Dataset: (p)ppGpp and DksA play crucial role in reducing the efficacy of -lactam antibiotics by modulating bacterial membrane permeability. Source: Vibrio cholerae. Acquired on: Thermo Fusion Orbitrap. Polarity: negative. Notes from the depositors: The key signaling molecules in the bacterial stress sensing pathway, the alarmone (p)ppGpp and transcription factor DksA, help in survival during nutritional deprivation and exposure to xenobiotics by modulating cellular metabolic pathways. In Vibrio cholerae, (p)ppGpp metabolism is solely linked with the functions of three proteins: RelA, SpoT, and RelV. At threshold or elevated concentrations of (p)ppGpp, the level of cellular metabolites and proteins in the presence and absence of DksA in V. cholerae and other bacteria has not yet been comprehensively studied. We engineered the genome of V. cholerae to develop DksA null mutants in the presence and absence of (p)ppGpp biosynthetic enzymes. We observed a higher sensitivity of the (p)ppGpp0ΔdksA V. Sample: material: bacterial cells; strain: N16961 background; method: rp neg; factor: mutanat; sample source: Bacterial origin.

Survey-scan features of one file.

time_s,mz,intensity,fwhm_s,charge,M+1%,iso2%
753,114.990,9.5e3,43,-,-,-
753,91.235,7.8e3,11,-,-,-
753,90.773,7.5e3,37,-,-,-
753,118.931,5.3e3,35,-,-,-
753,236.929,4.4e3,14,-,-,-
753,231.955,3.3e3,28,-,-,-
753,146.944,3.2e3,30,-,-,-
755,280.938,1.2e4,30,-,-,-
755,527.872,8.1e3,41,-,-,-
755,184.950,8.1e3,55,-,-,-
755,605.888,6.6e3,62,-,-,-
755,461.881,4.1e3,11,-,-,-
755,595.860,3.8e3,32,-,-,-
755,136.983,3.2e3,16,-,-,-
757,520.910,1.5e4,57,-,-,-
757,616.861,3.4e3,11,-,-,-
759,129.056,1.8e4,94,-,-,-
759,136.863,1.5e4,12,-,-,-
759,90.993,1.2e4,14,-,-,-
759,201.932,8.4e3,25,-,-,-
759,617.227,3.2e3,18,-,-,-
760,320.953,7.1e3,46,-,-,-
760,621.862,3.9e3,34,-,-,-
760,298.944,3.7e3,35,-,-,-
760,315.934,3.5e3,25,-,-,-
760,237.930,2.6e3,12,-,-,-
762,193.952,4.7e3,46,-,-,-
762,172.941,4.6e3,12,-,-,-
762,364.878,4.0e3,18,-,-,-
762,657.831,2.9e3,14,-,-,-
764,192.993,2.6e4,55,-,-,-
764,91.235,6.3e3,11,-,-,-
764,584.174,6.3e3,19,-,-,-
764,392.869,3.2e3,11,-,-,-
766,96.960,3.1e4,19,-,-,-
766,511.853,4.2e3,30,-,-,-
766,289.934,3.4e3,21,-,-,-
766,365.849,2.7e3,19,-,-,-
766,377.006,2.6e3,12,-,-,-
768,96.969,3.2e4,37,-,-,-
768,238.937,4.2e3,82,-,-,-
768,232.935,2.7e3,12,-,-,-
769,595.664,2.0e4,89,-,-,-
769,141.019,4.7e3,23,-,-,-
769,381.868,3.0e3,11,-,-,-
769,131.984,2.9e3,9,-,-,-
771,102.019,2.4e4,66,-,-,-
771,270.971,1.4e4,50,-,-,-
771,90.995,1.0e4,9,-,-,-
771,159.986,3.4e3,38,-,-,-
773,134.866,2.0e4,59,-,-,-
773,136.863,1.5e4,27,-,-,-
773,164.998,6.7e3,43,-,-,-
773,327.859,4.9e3,52,-,-,-
775,173.551,6.3e3,18,-,-,-
775,561.540,4.5e3,18,-,-,-
775,140.035,4.2e3,64,-,-,-
775,325.901,3.7e3,25,-,-,-
775,456.862,3.4e3,12,-,-,-
775,113.926,3.3e3,9,-,-,-
775,163.929,2.6e3,19,-,-,-
776,96.969,3.4e4,11,-,-,-
776,91.014,1.6e4,18,-,-,-
778,82.972,3.2e4,27,-,-,-
778,203.886,3.3e3,45,-,-,-
780,242.976,1.0e4,52,-,-,-
780,259.023,3.9e3,14,-,-,-
780,256.822,3.0e3,25,-,-,-
780,158.046,3.0e3,11,-,-,-
780,131.980,2.9e3,19,-,-,-
780,74.025,2.8e3,16,-,-,-
782,91.015,1.4e4,27,-,-,-
782,348.928,3.4e3,12,-,-,-
782,194.989,3.1e3,23,-,-,-
783,174.829,7.2e3,45,-,-,-
783,283.265,3.3e3,16,-,-,-
785,196.944,1.5e4,66,-,-,-
785,90.993,1.5e4,9,-,-,-
785,565.048,4.5e3,12,-,-,-
787,482.900,4.4e3,61,-,-,-
787,314.953,3.4e3,14,-,-,-
789,171.832,5.4e3,39,-,-,-
791,576.864,5.2e3,20,-,-,-
791,486.904,4.4e3,25,-,-,-
791,91.054,3.1e3,46,-,-,-
792,354.945,5.0e3,53,-,-,-
792,167.973,4.0e3,39,-,-,-
792,150.947,3.9e3,46,-,-,-
792,208.941,3.6e3,23,-,-,-
792,147.970,2.7e3,14,-,-,-
794,90.992,1.2e4,20,-,-,-
794,365.885,4.9e3,48,-,-,-
794,536.884,4.0e3,13,-,-,-
794,218.932,3.8e3,34,-,-,-
794,438.584,3.8e3,16,-,-,-
794,187.134,3.5e3,13,-,-,-
794,203.844,3.4e3,20,-,-,-
794,144.030,3.3e3,32,-,-,-
796,199.899,3.2e3,18,-,-,-
798,258.916,3.4e4,7,-,-,-
